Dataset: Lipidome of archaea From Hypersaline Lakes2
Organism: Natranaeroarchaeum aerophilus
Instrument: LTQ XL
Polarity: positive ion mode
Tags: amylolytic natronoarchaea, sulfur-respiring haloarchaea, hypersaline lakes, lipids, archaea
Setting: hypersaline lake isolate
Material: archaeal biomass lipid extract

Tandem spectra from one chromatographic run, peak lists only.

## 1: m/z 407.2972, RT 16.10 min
360.213:999 361.227:243 362.151:28

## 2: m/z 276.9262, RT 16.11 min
216.998:999 258.967:263 198.732:74 177.373:32

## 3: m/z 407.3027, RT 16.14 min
360.149:999 361.118:269 362.177:41

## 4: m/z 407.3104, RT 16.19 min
360.208:999 361.201:246 362.166:31

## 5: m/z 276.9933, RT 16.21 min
216.960:999 259.060:260 231.013:106 199.008:55 234.943:46 156.203:43 134.977:22

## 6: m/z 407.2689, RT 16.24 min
360.164:999 361.127:230 362.231:34

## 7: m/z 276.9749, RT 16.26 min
217.040:999 258.836:161 156.143:145 199.009:55 173.092:32 96.131:25

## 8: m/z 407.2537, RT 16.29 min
360.184:999 361.233:262 362.237:28

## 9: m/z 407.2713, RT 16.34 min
360.189:999 361.218:248 362.177:32

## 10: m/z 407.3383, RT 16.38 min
360.129:999 361.221:258 362.152:37

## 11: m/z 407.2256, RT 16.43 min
360.200:999 361.189:252 362.221:28

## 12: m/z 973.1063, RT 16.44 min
956.182:999 587.452:589 588.444:262 955.554:105 589.393:105 663.109:84 953.732:58 664.272:54 406.260:50 970.689:48 957.057:36 586.786:36 937.639:35 935.981:32 971.306:30 590.236:29 938.323:28 952.710:27 954.519:26 615.436:25 935.323:24 407.315:23 385.956:23 759.041:23

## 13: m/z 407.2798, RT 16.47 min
360.134:999 361.165:262 362.307:29

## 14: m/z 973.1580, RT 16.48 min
956.340:999 587.401:621 588.332:398 955.722:274 663.182:125 589.380:101 406.198:75 664.165:64 954.321:63 939.533:48 971.260:47 938.465:41 937.543:39 961.028:32 901.019:27 590.786:25 760.278:25 945.170:25 965.251:24 618.170:23 800.197:22 897.781:22 675.296:22 734.307:21 531.191:21 963.904:21 869.101:21 970.166:20

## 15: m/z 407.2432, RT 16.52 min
360.178:999 361.146:262 362.130:34

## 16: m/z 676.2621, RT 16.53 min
659.174:999 660.129:380 291.062:215 338.175:181 292.042:52 339.198:43 661.222:35 333.170:31 491.022:29 406.136:27 376.966:24 615.085:21

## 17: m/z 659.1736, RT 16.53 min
333.101:999 491.070:759 377.073:713 615.103:516 571.076:425 177.132:329 359.181:267 308.909:264 299.046:232 220.936:217 279.066:205 264.972:194 378.154:173 492.133:166 133.051:153 334.157:146 640.710:138 175.055:134 235.024:131 255.103:128 527.121:125 289.044:123 353.139:119 572.042:117 464.823:114 367.088:100 447.084:98 403.075:96

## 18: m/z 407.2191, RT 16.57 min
360.118:999 361.178:282 362.297:34

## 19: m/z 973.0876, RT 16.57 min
587.431:999 956.160:886 588.408:440 955.512:201 663.183:191 589.310:159 970.521:136 971.230:122 953.813:113 652.847:64 406.202:63 675.875:56 954.635:54 944.355:54 905.345:46 310.125:42 590.363:41 719.392:39 360.378:37 953.023:34 926.918:31 935.459:30 876.288:30 608.266:29 831.753:28 270.790:27 936.275:25 677.401:25

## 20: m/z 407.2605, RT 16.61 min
360.239:999 361.150:226 362.138:31

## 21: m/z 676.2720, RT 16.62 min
659.157:999 660.107:338 291.035:187 338.155:159 292.095:49 339.202:33 491.109:30 333.143:27 406.191:26 661.217:22 571.026:20

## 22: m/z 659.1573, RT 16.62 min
333.175:999 377.015:962 491.015:911 571.052:544 615.172:410 177.059:359 359.023:346 334.245:293 279.011:265 299.079:258 309.060:241 264.921:234 378.166:229 175.130:216 640.936:193 492.172:180 572.147:178 133.111:170 255.136:165 403.149:161 221.104:135 235.059:133 464.811:126 552.906:117 191.079:116 447.214:112 209.004:103 289.067:99

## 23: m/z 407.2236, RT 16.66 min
360.155:999 361.193:264 362.206:36

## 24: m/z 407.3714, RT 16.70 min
360.205:999 361.160:235 362.262:28

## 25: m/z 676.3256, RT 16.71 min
659.089:999 660.140:371 290.987:217 338.113:140 292.015:62 339.217:35 661.204:33 406.216:30 333.132:29 491.134:29

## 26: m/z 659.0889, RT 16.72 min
333.180:999 377.062:737 491.023:728 571.213:505 615.067:396 177.056:297 279.030:238 133.085:226 359.100:224 299.171:222 264.918:211 220.956:199 378.074:197 309.092:196 174.998:182 572.242:167 334.177:165 492.090:165 616.164:154 289.286:147 403.069:141 641.050:128 465.017:127 305.058:124 527.206:121 191.031:120 315.126:107 209.056:105

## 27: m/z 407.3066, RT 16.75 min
360.122:999 361.211:252 407.305:46 362.172:34

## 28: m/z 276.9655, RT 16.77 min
217.015:999 199.047:197 259.078:55 235.256:48 179.003:21

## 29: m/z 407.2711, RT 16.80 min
360.132:999 361.144:257 362.219:30

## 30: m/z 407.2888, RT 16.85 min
360.181:999 361.122:270 362.212:36

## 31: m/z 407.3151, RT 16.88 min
360.152:999 361.233:247 362.172:33

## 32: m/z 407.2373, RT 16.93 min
360.154:999 361.201:260 362.182:30

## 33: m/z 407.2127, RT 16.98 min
360.214:999 361.169:202 362.215:29

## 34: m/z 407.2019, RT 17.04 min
360.143:999 361.158:260 362.262:28

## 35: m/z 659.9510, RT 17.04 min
277.002:999 406.085:839 641.090:107 642.125:38 459.088:20

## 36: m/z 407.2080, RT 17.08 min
360.092:999 361.161:254 407.209:39 362.258:29

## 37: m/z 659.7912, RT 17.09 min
276.955:999 406.151:823 641.102:101 642.131:51 459.146:28

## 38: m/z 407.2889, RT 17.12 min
360.090:999 361.211:241 362.206:33

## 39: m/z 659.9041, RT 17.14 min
277.002:999 406.137:816 641.183:113 642.107:44 459.029:34

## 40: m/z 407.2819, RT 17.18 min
360.219:999 361.166:220 362.193:37

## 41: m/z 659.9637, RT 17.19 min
277.008:999 406.142:868 641.141:148 642.082:53 459.068:38

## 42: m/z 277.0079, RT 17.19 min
217.006:999 198.890:170 259.102:120

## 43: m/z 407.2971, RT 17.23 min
360.141:999 361.185:269 362.140:36

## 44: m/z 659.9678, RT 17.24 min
277.043:999 406.125:860 641.149:192 642.133:68 459.061:48 643.027:28

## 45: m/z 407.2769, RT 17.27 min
360.191:999 361.108:235 362.171:37

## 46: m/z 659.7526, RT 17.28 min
276.950:999 406.186:910 641.116:247 642.177:111 459.099:64 643.175:21

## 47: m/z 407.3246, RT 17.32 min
360.102:999 361.166:275 362.221:34

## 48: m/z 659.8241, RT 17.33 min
277.023:999 406.099:797 641.206:230 642.098:93 459.086:53 643.138:30

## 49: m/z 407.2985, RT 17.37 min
360.108:999 361.201:275 362.255:40

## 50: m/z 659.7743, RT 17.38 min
276.971:999 406.278:830 641.049:351 642.128:138 459.080:73 643.136:31

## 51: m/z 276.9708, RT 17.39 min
216.992:999 259.109:262 199.095:87 220.075:81 215.129:74 159.054:48
